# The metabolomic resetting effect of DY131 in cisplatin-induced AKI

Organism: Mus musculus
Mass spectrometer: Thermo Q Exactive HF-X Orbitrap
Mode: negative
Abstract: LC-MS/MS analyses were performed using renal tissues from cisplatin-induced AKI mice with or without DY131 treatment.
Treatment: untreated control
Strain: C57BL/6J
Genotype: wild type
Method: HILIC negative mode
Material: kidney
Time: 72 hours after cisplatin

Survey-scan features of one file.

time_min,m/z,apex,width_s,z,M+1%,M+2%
0.39,190.897,8.3e5,4,-,-,-
0.39,204.981,4.2e5,7,-,-,-
0.41,188.985,5.6e6,4,-,-,-
0.41,226.874,4.7e6,4,-,-,-
0.41,228.871,4.4e6,4,-,-,-
0.41,230.868,1.4e6,4,-,-,-
0.41,349.001,1.1e6,7,1,17,-
0.41,207.993,4.3e5,4,-,-,-
0.41,203.001,4.0e5,4,-,-,-
0.42,465.303,9.0e7,3,1,31,-
0.42,187.006,3.7e7,4,-,-,-
0.42,199.996,2.7e7,4,2,17,-
0.42,172.990,2.6e7,4,-,-,-
0.42,333.006,4.6e6,3,-,-,-
0.42,265.148,4.4e6,3,1,13,-
0.42,293.178,4.0e6,4,1,14,-
0.42,477.304,2.0e6,3,-,-,-
0.42,479.320,1.7e6,4,-,-,-
0.42,377.069,1.6e6,4,-,-,-
0.42,215.001,1.6e6,4,-,-,-
0.42,174.986,1.2e6,4,-,-,-
0.42,468.301,1.1e6,3,-,-,-
0.42,107.049,1.0e6,4,-,-,-
0.42,194.910,9.0e5,4,-,-,-
0.42,153.018,8.2e5,3,-,-,-
0.42,205.977,4.4e5,4,-,-,-
0.42,491.319,3.8e5,3,-,-,-
0.44,321.043,2.8e7,4,1,16,-
0.44,463.289,3.5e6,4,-,-,-
0.44,202.017,1.2e6,4,-,-,-
0.44,309.173,5.5e5,6,-,-,-
0.44,247.028,4.4e5,4,-,-,-
0.44,254.012,3.3e5,5,-,-,-
0.45,339.199,1.6e7,4,1,22,-
0.45,126.904,4.1e6,5,-,-,-
0.45,233.012,2.3e6,5,-,-,-
0.45,119.034,7.2e5,5,-,-,-
0.45,148.042,3.0e5,4,-,-,-
0.47,212.001,4.7e7,4,1,9,5
0.47,311.168,2.1e7,4,1,18,-
0.47,325.183,2.1e7,4,1,18,-
0.47,303.052,1.2e6,3,-,-,-
0.47,249.007,8.3e5,4,-,-,-
0.47,481.298,5.2e5,4,-,-,-
0.48,297.152,5.9e6,4,1,16,-
0.48,217.016,2.2e6,4,-,-,-
0.48,218.996,8.1e5,4,-,-,-
0.48,227.996,7.3e5,3,-,-,-
0.50,251.095,4.6e6,3,-,-,-
0.50,112.984,1.2e6,4,-,-,-
0.50,165.040,8.0e5,4,-,-,-
0.52,116.906,8.1e7,3,-,-,-
0.52,118.903,7.6e7,3,-,-,-
0.52,120.900,2.7e7,3,-,-,-
0.52,162.893,4.9e6,3,-,-,-
0.52,160.896,4.6e6,3,-,-,-
0.52,122.897,3.0e6,3,-,-,-
0.52,164.890,1.5e6,3,-,-,-
0.52,244.028,1.1e6,5,-,-,-
0.52,699.519,1.0e6,4,1,50,-
0.52,192.980,8.1e5,7,-,-,-
0.52,279.995,6.6e5,5,-,-,-
0.52,723.520,5.7e5,4,1,66,-
0.52,337.038,4.7e5,6,-,-,-
0.52,677.534,2.6e5,4,-,-,-
0.53,114.935,5.6e5,10,-,-,-
0.53,675.521,4.4e5,4,1,37,-
0.53,109.051,3.4e5,7,-,-,-
0.53,651.519,3.3e5,4,-,-,-
0.55,181.991,3.2e6,4,-,-,-
0.56,218.996,7.7e5,4,-,-,-
0.56,239.059,7.2e5,4,-,-,-
0.56,223.028,6.4e5,3,-,-,-
0.56,99.019,3.1e5,5,-,-,-
0.58,119.975,6.3e6,5,-,-,-
0.58,158.060,5.8e6,4,-,-,-
0.58,203.996,1.2e6,5,-,-,-
0.59,153.981,8.0e6,3,-,-,-
0.59,227.996,1.5e6,4,-,-,-
0.59,220.917,1.1e6,4,-,-,-
0.59,80.964,5.2e5,6,-,-,-
0.61,865.501,4.2e7,4,1,57,28
0.61,110.975,1.4e7,4,-,-,-
0.61,817.501,1.2e7,3,1,51,-
0.61,819.516,9.8e6,3,1,44,26
0.61,144.044,1.1e6,4,-,-,-
0.61,137.023,9.2e5,4,-,-,-
0.61,224.929,8.4e5,5,-,-,-
0.61,148.972,7.4e5,8,-,-,-
0.62,255.232,1.6e8,4,1,18,1
0.62,279.232,1.0e8,4,1,19,-
0.62,327.232,8.3e7,4,1,22,-
0.62,281.248,8.0e7,4,1,18,-
0.62,283.264,5.3e7,4,1,20,-
0.62,747.515,5.1e7,3,1,43,13
0.62,773.531,1.2e7,3,1,50,20
0.62,253.217,1.1e7,3,1,15,-
0.62,329.248,1.1e7,4,-,-,-
0.62,745.500,9.5e6,3,-,-,-
0.62,305.248,8.6e6,4,1,24,-
